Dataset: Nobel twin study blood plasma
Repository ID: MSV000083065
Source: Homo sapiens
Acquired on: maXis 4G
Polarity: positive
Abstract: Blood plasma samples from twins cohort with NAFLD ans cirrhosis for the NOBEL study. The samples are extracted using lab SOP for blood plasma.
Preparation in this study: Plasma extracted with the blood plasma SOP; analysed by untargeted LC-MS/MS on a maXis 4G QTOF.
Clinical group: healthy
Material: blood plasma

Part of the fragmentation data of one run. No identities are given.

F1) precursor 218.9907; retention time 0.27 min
strong (>30%): 82.9317 162.0242 90.9609 160.0065
medium (5-30%): 85.0159 218.9931 159.0345 150.9073 158.0049 80.9330 85.0603 104.9784 159.9446 161.9926

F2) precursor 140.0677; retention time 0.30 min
strong (>30%): 80.9475 140.0703
medium (5-30%): 82.9450 79.0203 114.0961
weak (<5%): 110.0099 96.0756

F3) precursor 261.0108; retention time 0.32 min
strong (>30%): 80.9480 203.0531
medium (5-30%): 82.9454 135.0041

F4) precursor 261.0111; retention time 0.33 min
strong (>30%): 203.0533 80.9473
medium (5-30%): 82.9446 135.0036 204.0547
weak (<5%): 221.0647 244.1147

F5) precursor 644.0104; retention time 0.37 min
strong (>30%): 644.0119 203.0538 135.0026
medium (5-30%): 176.0636 345.9895 191.0390 164.9225 176.0290 349.9410 204.0569 247.0175 180.8989 280.8367 343.9540

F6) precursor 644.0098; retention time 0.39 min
strong (>30%): 644.0049 203.0508 135.0014
medium (5-30%): 226.0446 176.0648 164.9194 204.0651 164.0294 265.0536 236.0385 461.9457 184.9807 180.8939 104.1108

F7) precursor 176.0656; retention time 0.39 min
strong (>30%): 176.0662 159.0773
medium (5-30%): 84.9586 149.0225 116.0731 113.0713 130.0960 146.9979 158.0902 174.1251 114.9836 118.9930 100.9941 151.9433

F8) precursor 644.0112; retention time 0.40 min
strong (>30%): 644.0142
medium (5-30%): 164.9206 203.0540 210.0500 226.0475 176.0648 234.9794 135.0008 346.0397 349.9496 257.9869 404.9644
weak (<5%): 462.9401 463.9073

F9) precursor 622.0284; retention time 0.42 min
strong (>30%): 622.0289
medium (5-30%): 203.0527 540.0093 477.9905 269.9366
weak (<5%): 226.0439 245.9395 164.9175 176.0662 332.9503 135.0040 331.9500 475.9940 376.9172

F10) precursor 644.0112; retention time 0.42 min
strong (>30%): 644.0114 203.0538 226.0456
medium (5-30%): 164.9196 221.0122 292.9371 176.0635 302.1165 234.9794 177.0254 177.0704 347.8286 280.0947 80.9477

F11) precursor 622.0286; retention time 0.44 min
strong (>30%): 622.0301
medium (5-30%): 203.0514 540.0027 176.0710 135.0026 477.9860 245.9387 247.9341 191.0416 393.9758 541.0079 440.8205 226.0493 210.0454

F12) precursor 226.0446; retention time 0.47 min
strong (>30%): 226.0460 166.0855
medium (5-30%): 96.0437 165.0112 170.0805 84.9621 164.9236 135.0152 167.0867 104.9916 119.0471 183.0097 173.1304 145.0574

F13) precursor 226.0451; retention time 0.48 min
strong (>30%): 226.0452
medium (5-30%): 166.0824 142.0881 202.0164 182.1546 169.1328 143.9975 113.0354 161.0377 169.0331 204.9279 120.0770 164.9204 96.9227

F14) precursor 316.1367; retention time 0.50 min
strong (>30%): 316.1383
medium (5-30%): 196.0942 149.0188 132.0974 143.0296 86.0954 135.0040 291.0284 138.9047 149.1315 150.0211 255.1924 280.9538 130.8879

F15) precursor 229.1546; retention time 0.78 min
strong (>30%): 229.1559
medium (5-30%): 142.0882 84.9578 146.9844 186.1123 147.0302 175.1122 75.0148 200.1078 102.0678 170.0133 81.0333 136.9408 191.0174

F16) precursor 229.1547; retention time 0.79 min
strong (>30%): 229.1570 142.0864 84.9598
medium (5-30%): 130.9834 120.0819 98.0978 102.9702 113.9622 171.1093 174.9894 205.0212 185.0938 96.0061 129.9768

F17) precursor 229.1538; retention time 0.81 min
strong (>30%): 229.1560
medium (5-30%): 142.0870 162.9686 167.0879 84.9592 135.0423 100.0765 170.1159 113.9686 169.0870 90.0542 126.9870 131.9347 187.0057

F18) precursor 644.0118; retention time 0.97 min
strong (>30%): 644.0115
medium (5-30%): 151.1455 273.9607 336.0764 250.0670 350.1424 368.0608 332.8960 247.0724 525.1014 159.0606 242.9597 400.0612 196.0932

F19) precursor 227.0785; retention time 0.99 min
strong (>30%): 166.0870 120.0820 227.0790
medium (5-30%): 167.0917 119.0707 126.9676 141.9598 114.9562 133.9543 124.0737 158.9749 181.9422 128.9481 168.0582

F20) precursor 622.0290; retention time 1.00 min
strong (>30%): 622.0292
medium (5-30%): 540.0071
weak (<5%): 289.9415 245.9377 455.9850 267.9405 247.9363 212.9150 351.9551 393.9697 186.9626 250.9208 311.9437 229.9174

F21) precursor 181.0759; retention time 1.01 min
strong (>30%): 159.9692 181.0724 141.9570 113.9642 97.9689 131.9787
medium (5-30%): 119.0491 136.0780 165.0485 123.0371 156.1362 157.9708 83.0210 86.0614

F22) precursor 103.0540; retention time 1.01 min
strong (>30%): 103.0546
medium (5-30%): 84.9589 77.0381
weak (<5%): 84.0799

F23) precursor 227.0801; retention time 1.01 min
strong (>30%): 166.0889 120.0806
medium (5-30%): 227.0829 96.0048 155.1465 157.9910 211.0068 152.0775 189.0393 125.0715 142.0882 167.0900 84.9592 164.9857

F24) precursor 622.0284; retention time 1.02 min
strong (>30%): 622.0308
medium (5-30%): 540.0125
weak (<5%): 243.9424 248.9207 225.9319 228.9063 245.9369 205.1048 558.0182 351.9611 333.9489 289.9474 269.9307 237.9942

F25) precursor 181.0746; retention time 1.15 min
strong (>30%): 141.9586 159.9710 97.9689 181.0739 131.9742 84.9593
medium (5-30%): 116.0880 163.0270 122.0658 113.9616 145.0418 123.9448 134.9384 159.8986

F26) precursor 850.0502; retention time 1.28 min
strong (>30%): 808.0007
medium (5-30%): 167.9370 501.0031 623.2858 155.9827 711.0128 118.0912 430.8569 552.9861 671.5565 451.9450 635.9788 223.9367 330.8757

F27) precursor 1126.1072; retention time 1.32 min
strong (>30%): 205.0974 188.0704
medium (5-30%): 922.0104 203.0537 146.0602 189.0730 943.9997 922.9982 206.0985
weak (<5%): 126.0736 194.0204 257.9821 789.9838 175.9839

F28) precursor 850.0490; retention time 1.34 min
strong (>30%): 808.0085 850.0461 808.9911
medium (5-30%): 227.0806 550.3079 248.9154 628.6819 232.9147 468.5103 249.0575 619.5039 257.9773 317.9203 749.4558

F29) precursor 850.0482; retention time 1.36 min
strong (>30%): 807.9979 850.0430
medium (5-30%): 359.9442 185.9500 593.3085 608.1824 334.3840 401.0103 515.9741 188.9819 515.5576 558.9257 219.9723 258.9945

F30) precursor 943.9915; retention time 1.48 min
strong (>30%): 943.9949
medium (5-30%): 485.0760 83.0220 175.0350 566.8508 814.8677 134.0138 249.8750 603.8400 648.3853 566.5883 940.6489 423.9379 564.1907

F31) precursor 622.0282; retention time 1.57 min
strong (>30%): 622.0302
medium (5-30%): 540.0085 477.9890
weak (<5%): 289.9432 287.9445 393.9770 162.9611 267.9367 269.9370 327.0113 212.9182 226.9120 314.9554 227.9249

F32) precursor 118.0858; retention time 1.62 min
strong (>30%): 118.0857 118.0667
medium (5-30%): 117.0714 116.9976 118.1514
weak (<5%): 118.1205 117.8635

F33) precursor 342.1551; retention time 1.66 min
strong (>30%): 342.1530 110.0708
medium (5-30%): 282.1205 193.0138 324.1455 298.9906 299.0771 169.0852 275.1982 227.0798 327.9911 215.0247 325.1365 113.1175

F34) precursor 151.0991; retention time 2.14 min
strong (>30%): 136.0753 151.0976
medium (5-30%): 148.0330 132.0762 122.0212 133.0664 140.0585 132.0033 78.0316 89.0578 105.0294 104.0072 127.0324 123.1026

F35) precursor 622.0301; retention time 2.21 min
strong (>30%): 622.0269
medium (5-30%): 540.0002 227.9285 393.9735 413.9712 558.0104 329.9572 210.9249 396.9557 245.9357 287.9496
weak (<5%): 227.0852 391.9620 294.0603

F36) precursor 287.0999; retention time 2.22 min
strong (>30%): 287.1014
medium (5-30%): 270.0691
weak (<5%): 123.0566 107.0708 129.0673 196.9489 226.0354 211.0021 246.0633 181.0576 116.9812 153.0192 90.0538 151.0475

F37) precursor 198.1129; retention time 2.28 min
strong (>30%): 198.1133
medium (5-30%): 151.0784 84.9578 122.0641 180.1044 140.0431 111.1175 153.0943 159.9660 163.0718 111.0402 152.0681 91.0578 138.0614

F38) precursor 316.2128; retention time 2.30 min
strong (>30%): 316.2093 102.0903
medium (5-30%): 123.1160 216.1243 257.2363 176.0931 170.9992 103.0949 211.0573 81.0662 235.0492 256.0253 135.1177 181.0487

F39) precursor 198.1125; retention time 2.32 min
strong (>30%): 198.1112
medium (5-30%): 169.1334 124.1092 129.0586 79.0551 169.1133 124.0041 185.0431 120.0316 151.0565 183.9872 137.0566 141.0091 163.0146

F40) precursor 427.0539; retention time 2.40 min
strong (>30%): 230.0303 198.0314 309.1765
medium (5-30%): 142.9969 169.0027 170.0292 105.0335 224.0300 197.0531 152.0241 231.0344 268.0294 199.0401 200.0368

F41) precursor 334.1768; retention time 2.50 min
strong (>30%): 334.1738 188.0740
medium (5-30%): 273.1224 163.0045 145.1104 149.0581 220.0081 267.1030 83.0608 130.0823 114.0914 146.0800 284.9488 113.0783

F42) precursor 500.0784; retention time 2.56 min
strong (>30%): 184.9987 500.0725 157.0046 186.9987 140.0531
medium (5-30%): 287.0999 107.0494 163.0094 195.0951 129.0086 306.0379 110.0676 249.0659 218.0453

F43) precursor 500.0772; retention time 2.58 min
strong (>30%): 184.9974
medium (5-30%): 140.0540 266.9933 341.0249 340.1554 185.0949 208.9493 186.9927 309.0247 375.0898 393.0273 265.0649 113.0240 113.0361

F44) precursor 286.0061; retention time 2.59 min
strong (>30%): 163.0074 281.0023 262.9876 217.0362 181.0143 244.9848 199.0244
medium (5-30%): 201.0458 211.1374 127.0410 275.2630 227.9706 85.1040 172.9926

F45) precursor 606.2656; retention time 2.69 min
strong (>30%): 430.2336 606.2708 431.2408
medium (5-30%): 412.2278 325.2854 265.1516 379.0255 561.6710 164.1130 244.9793 543.6198 430.1717 217.0817 281.1551

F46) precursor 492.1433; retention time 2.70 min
strong (>30%): 492.1452 316.1105
medium (5-30%): 317.1163 168.0452 149.0683 283.1311 136.0760 166.0324 169.0524 232.9866 228.0782 134.0514 156.0150 145.0589

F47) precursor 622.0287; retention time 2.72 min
strong (>30%): 622.0276 620.2836
medium (5-30%): 540.0104 444.2523 245.9372 477.9891 289.9410 295.1663 301.0763 445.2536 288.9280
weak (<5%): 393.9616 254.9299 394.9728

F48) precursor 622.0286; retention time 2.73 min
strong (>30%): 622.0289 620.2836
medium (5-30%): 444.2509 540.0057 445.2529 245.9334
weak (<5%): 223.9304 331.9517 295.1649 471.1999 269.9358 455.9897 280.1371 540.9954

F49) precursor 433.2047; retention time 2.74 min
strong (>30%): 433.2086
medium (5-30%): 301.0775 327.0260
weak (<5%): 289.1100 182.0565 294.0703 238.0430 371.0387 262.9882 367.0476 89.0615 203.0405 133.0853 206.0500

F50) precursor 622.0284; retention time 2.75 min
strong (>30%): 622.0298 620.2803 444.2500
medium (5-30%): 540.0063 155.1204 295.1631 445.2545 309.9486 260.1745 287.9428 446.2531
weak (<5%): 279.1223 113.1055 138.0282

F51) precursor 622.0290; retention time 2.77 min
strong (>30%): 620.2827 622.0302 444.2496
medium (5-30%): 445.2494 295.1636 619.2560 111.0913 155.1189 286.1962 287.9494 248.9174 393.9645 260.1762
weak (<5%): 245.9351

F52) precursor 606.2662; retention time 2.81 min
strong (>30%): 430.2343 606.2656 431.2369
medium (5-30%): 412.2264 249.1211 152.0258 413.2208 358.0428 374.0573 155.1190 265.1598 136.0805 405.9972 298.1072

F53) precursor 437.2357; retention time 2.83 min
strong (>30%): 437.2366
medium (5-30%): 110.0713 120.0797 129.1020 86.0945 298.1342 316.0747 371.6819 151.9935 264.1126 391.0397 425.7511
weak (<5%): 414.1781 434.7734

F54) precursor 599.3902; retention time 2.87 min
strong (>30%): 599.3893 102.0903
medium (5-30%): 216.1246 298.2083 385.2672 302.1845 103.0928 115.0371 217.1252 123.1148 159.0639 84.0852 196.0659 301.0714

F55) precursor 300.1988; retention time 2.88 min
strong (>30%): 193.1385 300.1990 102.0916 202.1068
medium (5-30%): 123.1166 216.1246 159.0643
weak (<5%): 124.1208

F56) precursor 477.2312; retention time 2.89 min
strong (>30%): 477.2277
medium (5-30%): 110.0689 447.2002 394.0361 396.1165 268.0274 181.0749 461.7850 84.0807 222.9434 328.9639 301.0727 474.2211 400.9741

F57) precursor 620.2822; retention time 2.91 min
strong (>30%): 620.2816 444.2481
medium (5-30%): 295.1664 539.9998
weak (<5%): 155.1170 445.2541 260.1757 471.1996 472.2082 426.2352 618.2640 245.9382 393.9657 207.9793

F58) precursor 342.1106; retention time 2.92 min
strong (>30%): 342.1105
medium (5-30%): 155.0257 284.1038 156.0317 282.0878 243.1219 140.0710 171.0941 325.1121 340.1620 249.0069 269.2229 281.1165 147.9828

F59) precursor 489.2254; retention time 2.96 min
strong (>30%): 489.2271 285.1322 257.1407
medium (5-30%): 120.0797 279.1379 130.0659 352.1647 339.2293 389.1288 212.1212 286.1411 188.0665 259.0452 110.0558

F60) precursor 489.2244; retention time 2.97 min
strong (>30%): 489.2282 110.0712 267.1232
medium (5-30%): 286.1414 472.7036 98.0247 188.0672 223.1070 111.0726 301.1155 212.1208 382.1640 264.1383 120.0799
